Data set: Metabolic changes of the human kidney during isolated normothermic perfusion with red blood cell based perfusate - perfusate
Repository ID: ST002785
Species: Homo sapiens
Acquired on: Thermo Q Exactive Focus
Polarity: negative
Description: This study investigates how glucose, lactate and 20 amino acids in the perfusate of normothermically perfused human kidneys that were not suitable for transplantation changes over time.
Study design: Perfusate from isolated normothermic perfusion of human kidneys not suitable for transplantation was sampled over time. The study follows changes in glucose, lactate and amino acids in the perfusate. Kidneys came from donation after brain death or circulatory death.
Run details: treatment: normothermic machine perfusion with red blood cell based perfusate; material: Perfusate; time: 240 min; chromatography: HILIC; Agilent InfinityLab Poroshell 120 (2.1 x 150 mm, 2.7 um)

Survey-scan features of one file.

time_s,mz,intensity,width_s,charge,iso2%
1206,119.000,3.7e4,6,-,-
1206,125.900,3.7e4,13,-,-
1206,79.956,3.0e4,4,-,-
1207,119.069,3.9e4,4,-,-
1210,151.026,1.2e5,210,-,-
1210,555.154,2.2e5,135,-,-
1211,125.900,3.1e4,5,-,-
1211,76.970,1.2e5,22,-,-
1211,209.934,2.9e4,122,-,-
1214,313.930,5.8e4,96,-,-
1215,237.950,1.3e5,94,-,-
1215,556.155,6.5e4,133,-,-
1215,125.900,3.5e4,6,-,-
1217,96.977,1.6e5,14,-,-
1217,76.970,1.2e5,4,-,-
1218,96.977,1.4e5,5,-,-
1219,208.934,2.5e5,141,-,-
1219,119.001,2.8e4,7,-,-
1219,236.953,9.8e4,112,-,-
1220,76.970,1.3e5,4,-,-
1220,125.900,3.3e4,15,-,-
1221,119.069,3.5e4,18,-,-
1222,76.970,1.4e5,8,-,-
1224,96.977,1.4e5,4,-,-
1224,173.957,1.1e5,185,-,-
1226,119.070,3.1e4,2,-,-
1226,96.977,1.5e5,3,-,-
1226,157.976,5.3e4,218,-,-
1226,119.000,3.3e4,2,-,-
1229,96.977,1.4e5,2,-,-
1231,96.977,1.4e5,2,-,-
1232,162.893,3.7e4,259,-,-
1232,96.977,1.5e5,4,-,-
1234,76.970,1.4e5,9,-,-
1234,125.900,3.4e4,7,-,-
1237,364.055,8.6e4,199,-,-
1238,577.135,3.3e4,86,-,-
1239,210.931,1.1e5,121,-,-
1240,96.977,1.5e5,8,-,-
1240,232.924,3.8e4,127,-,-
1241,95.980,2.4e5,303,-,-
1241,144.975,7.5e4,238,-,-
1241,119.070,3.1e4,14,-,-
1242,125.900,3.0e4,6,-,-
1246,125.900,3.0e4,11,-,-
1249,96.977,1.4e5,4,-,-
1251,96.977,1.6e5,4,-,-
1251,119.000,3.3e4,22,-,-
1254,125.900,2.9e4,5,-,-
1255,143.915,8.9e4,227,-,-
1256,96.977,1.5e5,6,-,-
1256,134.865,3.7e4,4,-,-
1258,140.986,4.9e4,56,-,-
1259,125.900,3.1e4,6,-,-
1264,240.870,4.3e4,170,-,-
1264,76.970,1.5e5,27,-,-
1264,96.985,3.9e4,267,-,-
1264,238.870,3.7e4,150,-,-
1265,125.900,2.8e4,17,-,-
1267,96.977,1.6e5,6,-,-
1270,96.977,1.4e5,2,-,-
1270,119.001,3.0e4,5,-,-
1271,96.977,1.5e5,2,-,-
1272,76.970,1.4e5,14,-,-
1275,237.871,3.2e4,159,-,-
1275,370.060,1.5e5,202,-,-
1276,234.872,3.1e4,107,-,-
1277,96.977,1.4e5,2,-,-
1280,308.060,1.1e5,201,-,-
1281,76.970,1.4e5,9,-,-
1289,468.029,5.4e4,148,-,-
1293,96.977,1.4e5,11,-,-
1299,96.977,1.3e5,2,-,-
1301,404.014,6.6e4,140,-,-
1301,96.977,1.2e5,2,-,-
1301,324.052,6.3e4,150,-,-
1301,188.965,3.6e4,196,-,-
1303,96.977,1.3e5,7,-,-
1304,125.900,2.9e4,11,-,-
1311,98.967,7.0e4,173,-,-
1314,174.956,4.9e4,4,-,-
1314,213.963,4.5e4,148,-,-
1315,96.977,1.3e5,8,-,-
1315,198.954,6.9e4,143,-,-
1318,96.977,1.2e5,6,-,-
1319,174.956,4.1e4,3,-,-
1321,174.956,4.1e4,2,-,-
1322,118.927,8.7e4,189,-,-
1322,169.834,7.2e4,104,-,-
1323,174.956,4.0e4,22,-,-
1325,248.080,4.9e4,2,-,-
1325,194.939,3.1e4,114,-,-
1325,125.900,3.0e4,10,-,-
1325,336.898,6.0e4,155,-,-
1326,206.163,2.9e4,134,-,-
1331,215.138,3.6e4,136,-,-
1332,96.977,1.3e5,11,-,-
1332,119.061,7.5e4,128,-,-
1334,316.890,6.4e4,155,-,-
1334,214.047,4.0e4,162,-,-
1334,140.986,4.4e4,31,-,-
1335,123.989,7.2e4,225,-,-
1337,258.921,4.2e4,113,-,-
1338,96.977,1.3e5,4,-,-
1339,140.986,4.5e4,23,-,-
1340,126.905,3.8e4,124,-,-
1340,199.170,7.4e4,312,1,-
1343,167.836,6.3e4,109,-,-
1343,322.055,1.5e5,154,-,-
1344,172.088,8.8e4,164,1,-
1347,125.900,2.9e4,9,-,-
1348,141.923,5.5e4,99,-,-
1349,96.977,1.2e5,10,-,-
1349,136.863,3.4e4,93,-,-
1350,96.977,1.1e5,2,-,-
1352,248.973,2.0e5,164,-,-
1352,118.933,2.8e4,147,-,-
1352,176.983,8.9e4,243,-,-
1352,394.867,3.4e4,89,-,-
1353,160.061,3.0e4,230,-,-
1354,96.977,1.1e5,3,-,-
1354,137.072,4.4e4,127,-,-
1356,180.078,4.7e4,125,-,-
1357,257.239,4.0e4,105,-,-
1358,145.077,1.0e5,140,-,-
1358,297.152,3.2e4,114,-,-
1358,141.011,3.7e4,5,-,-
1358,135.895,1.3e5,106,-,-
1358,325.184,7.3e4,149,-,-
1358,311.168,7.2e4,160,-,-
1359,158.939,1.0e5,265,-,-
1359,339.199,4.6e4,149,-,-
1359,171.831,4.0e4,96,-,-
1359,194.856,3.6e4,101,-,-
1360,114.934,1.2e5,248,-,-
1361,140.986,4.3e4,5,-,-
1361,81.046,1.0e5,116,-,-
1361,134.080,3.1e4,140,-,-
1361,150.111,3.0e4,87,-,-
1362,214.071,2.2e5,206,-,-
1362,134.865,7.6e4,106,-,-
1362,160.954,7.3e4,125,-,-
1365,96.977,1.1e5,11,-,-
1366,84.009,1.1e5,158,-,-
1366,123.022,3.2e4,36,-,-
1366,206.942,2.5e5,148,-,-
1366,214.135,2.5e5,190,-,-
1366,187.107,1.9e5,175,1,-
1366,281.248,1.6e5,121,-,-
1366,151.051,1.6e5,140,-,-
1366,111.020,9.9e4,192,-,-
1366,217.854,9.9e4,93,-,-
1366,132.900,7.1e4,99,-,-
1366,201.122,6.9e4,172,-,-
1366,116.010,4.9e4,124,-,-
1366,159.939,3.0e4,56,-,-
1367,221.104,1.7e5,121,-,-
1367,96.977,1.2e5,3,-,-
1367,293.176,3.4e4,59,-,-
1367,243.899,8.7e4,97,-,-
1367,270.088,5.6e4,121,-,-
1367,175.124,6.0e4,114,-,-
1368,196.853,4.1e4,100,-,-
1368,150.075,3.5e4,108,-,-
1368,163.008,3.1e4,134,-,-
1369,87.045,8.1e4,190,-,-
1369,146.025,5.7e4,126,-,-
1369,276.931,1.3e5,115,-,-
1369,269.248,6.1e4,115,1,-
1369,319.152,4.2e4,104,-,-
1369,115.076,7.8e4,266,-,-
1369,214.859,4.6e4,90,-,-
1370,96.977,1.1e5,5,-,-
1370,159.075,6.3e4,130,-,-
1370,209.129,3.9e4,59,-,-
1370,282.252,3.4e4,90,-,-
1370,205.159,1.8e5,173,-,-
1370,132.868,1.3e5,123,-,-
1370,183.097,6.8e4,98,-,-
1372,140.986,4.1e4,12,-,-
1372,294.831,3.2e4,87,-,-
1372,284.267,2.4e5,128,-,-
1372,241.217,1.2e5,128,-,-
1372,194.093,4.2e4,118,-,-
1372,298.913,3.5e4,85,-,-
1373,192.078,3.9e4,119,-,-
1373,141.067,3.0e4,96,-,-
1374,164.091,4.2e4,114,-,-
1374,101.981,3.6e4,60,-,-
1375,96.977,1.2e5,6,-,-
1375,371.055,3.2e4,53,-,-
1375,161.108,8.8e4,136,-,-
1375,333.131,3.2e4,87,-,-
1376,83.033,1.2e5,152,-,-
1376,123.056,2.1e5,128,-,-
1376,96.986,7.7e4,140,-,-
1376,131.061,3.8e4,108,-,-
1376,131.010,2.8e4,158,-,-
1376,227.201,2.0e5,149,1,-
1376,101.061,1.1e5,190,-,-
1376,235.120,4.8e4,114,-,-
1376,275.935,3.5e4,101,-,-
1376,339.927,3.4e4,74,-,-
1376,137.892,3.3e4,99,-,-
1377,349.074,1.8e5,140,-,-
1377,253.217,1.2e5,125,-,-
1377,357.937,4.6e4,67,-,-
1378,189.139,9.1e4,128,-,-
1378,160.935,5.1e4,60,-,-
1378,245.895,3.5e4,85,-,-
1378,156.056,2.8e4,125,-,-
1379,178.963,3.3e4,124,-,-
1379,330.918,2.9e4,59,-,-
1379,158.956,7.1e4,122,-,-
1379,129.092,7.1e4,235,-,-
1380,146.966,2.6e5,45,-,-
1380,85.999,1.0e5,151,-,-
1380,257.939,3.4e4,129,-,-
1380,161.913,1.3e5,114,-,-
1380,210.088,1.3e5,120,-,-
1380,140.986,4.0e4,4,-,-
1380,213.186,3.1e4,185,-,-
1380,96.977,9.9e4,1,-,-
1402,324.052,5.7e4,19,1,-
1402,322.055,1.4e5,22,-,-
1404,133.066,1.1e5,13,-,-
1404,232.924,1.1e5,2,-,-
1404,243.899,5.6e4,8,-,-
1404,173.957,4.8e4,26,1,-
1404,154.947,4.6e4,9,-,-
1404,232.979,3.7e4,2,-,-
1404,174.954,3.1e4,24,-,-
1405,114.936,3.3e4,9,-,-
1407,115.921,4.8e4,8,-,-
1407,83.025,6.7e4,9,-,-
1407,124.984,3.0e4,8,-,-
1408,316.779,7.5e4,7,-,-
1408,118.927,1.6e5,8,1,-
1408,234.820,3.7e4,7,-,-
1408,221.874,2.9e4,8,-,-
1409,214.859,1.3e5,8,-,-
1410,219.175,2.2e5,22,1,-
1410,218.852,7.2e4,8,-,-
1410,209.129,3.1e4,11,-,-
1410,159.919,2.8e4,8,-,-
1411,294.831,2.5e5,7,1,9
1411,114.934,2.5e5,8,-,-
1411,158.072,2.3e5,10,-,-
1411,135.895,2.2e5,7,1,25
1411,404.014,2.0e5,8,1,-
1411,195.906,1.9e5,11,1,-
1411,163.087,1.8e5,10,1,-
1411,149.072,1.7e5,11,1,6
1411,200.119,1.7e5,9,1,-
1411,109.041,1.5e5,8,-,-
1411,138.013,1.3e5,8,-,-
1411,85.999,1.2e5,8,-,-
1411,205.160,1.2e5,18,1,-
1411,132.900,1.1e5,7,-,-
1411,123.056,1.1e5,8,-,-
1411,158.939,1.1e5,7,-,-
1411,160.935,1.0e5,8,-,-
1411,76.970,1.0e5,17,-,-
1411,96.970,9.6e4,21,-,-
1411,201.906,9.4e4,7,-,-
1411,272.883,9.4e4,11,-,-
1411,206.942,9.3e4,9,-,-
1411,96.977,8.8e4,16,-,-
1411,187.051,8.6e4,23,-,-
1411,214.135,8.5e4,9,1,-
1411,81.046,8.5e4,13,-,-
1411,152.035,8.3e4,16,-,-
1411,253.217,7.6e4,9,-,-
1411,151.051,7.3e4,13,-,-
1411,99.006,7.1e4,14,-,-
1411,316.890,6.9e4,9,1,10
1411,112.985,6.6e4,10,-,-
1411,221.104,6.6e4,10,1,-
1411,192.911,6.5e4,11,-,-
1411,210.088,6.1e4,8,-,-
1411,84.009,5.7e4,12,-,-
1411,162.913,5.7e4,8,-,-
1411,196.903,4.9e4,11,-,-
1411,394.867,4.9e4,8,1,-
1411,123.902,4.6e4,10,-,-
1411,357.937,4.5e4,10,-,-
1411,123.989,4.4e4,9,-,-
1411,156.921,4.3e4,8,-,-
1411,141.924,4.0e4,4,-,-
1411,101.981,3.9e4,9,-,-
1411,111.020,3.9e4,8,-,-
1411,161.108,3.8e4,9,-,-
1411,143.915,3.8e4,7,-,-
1411,145.077,3.8e4,10,-,-
1411,189.139,3.6e4,10,-,-
1411,159.939,3.5e4,8,-,-
1411,98.967,3.5e4,18,-,-
1411,172.088,3.2e4,8,-,-
1411,339.199,3.1e4,13,-,-
1411,158.956,3.1e4,10,-,-
1411,371.055,3.1e4,10,-,-
1411,155.046,2.9e4,12,-,-
1411,339.927,2.9e4,12,-,-
1411,292.836,2.8e4,7,-,-
1411,151.040,2.6e5,2,-,-
1411,229.050,1.9e5,2,1,-
1411,137.024,1.8e5,3,-,-
1411,197.060,9.7e4,2,-,-
1411,118.030,8.2e4,3,-,-
1411,397.108,6.5e4,2,1,-
1411,289.087,5.5e4,2,-,-
1411,381.113,5.5e4,2,-,-
1411,227.071,5.4e4,2,-,-
1411,86.025,5.4e4,1,-,-
1411,149.061,4.8e4,2,-,-
1411,243.066,4.3e4,2,-,-
1411,136.040,4.2e4,3,-,-
1411,163.040,4.0e4,1,-,-
1411,228.066,3.4e4,3,-,-
1411,85.029,3.1e4,5,-,-
1411,165.055,3.1e4,2,-,-
1412,232.924,5.4e4,3,-,-
1414,255.233,1.8e5,4,1,-
1414,172.958,1.0e5,3,-,-
1414,186.103,4.7e4,3,-,-
1414,166.054,4.3e4,3,-,-
1414,232.924,3.2e4,3,-,-
1415,155.002,1.7e5,3,-,-
1429,94.980,7.9e4,8,-,-
1429,82.030,3.8e4,8,-,-
1432,283.264,8.0e4,36,-,-
1439,141.017,3.9e4,35,-,-
1440,349.073,1.0e5,32,1,7
1440,161.913,6.0e4,34,-,-
1440,213.078,4.6e4,36,-,-
1441,146.966,1.3e5,29,-,-
1441,133.066,7.0e4,33,1,-
1442,155.002,2.4e5,34,-,-
1442,119.035,6.9e4,10,1,5
1442,73.029,3.2e4,9,-,-
1449,244.897,1.4e5,25,1,6
1450,245.894,2.3e5,23,1,13
1461,155.002,9.3e4,2,-,-
1461,248.893,3.3e4,4,-,-
1461,133.066,6.6e4,4,-,-
1466,155.001,3.1e4,3,-,-
1467,116.928,3.8e4,3,-,-
1485,248.973,1.7e5,3,1,-
1485,243.899,1.5e5,3,-,-
1485,212.075,1.1e5,3,1,3
1485,245.895,5.9e4,3,-,-
1485,255.233,4.6e4,3,1,-
1485,244.897,3.3e4,3,-,-
1485,283.264,3.0e4,3,1,-
1485,349.074,2.8e4,3,1,-
1495,248.973,8.6e4,3,-,-
1495,243.899,7.2e4,4,-,-
1495,212.075,5.7e4,3,1,-
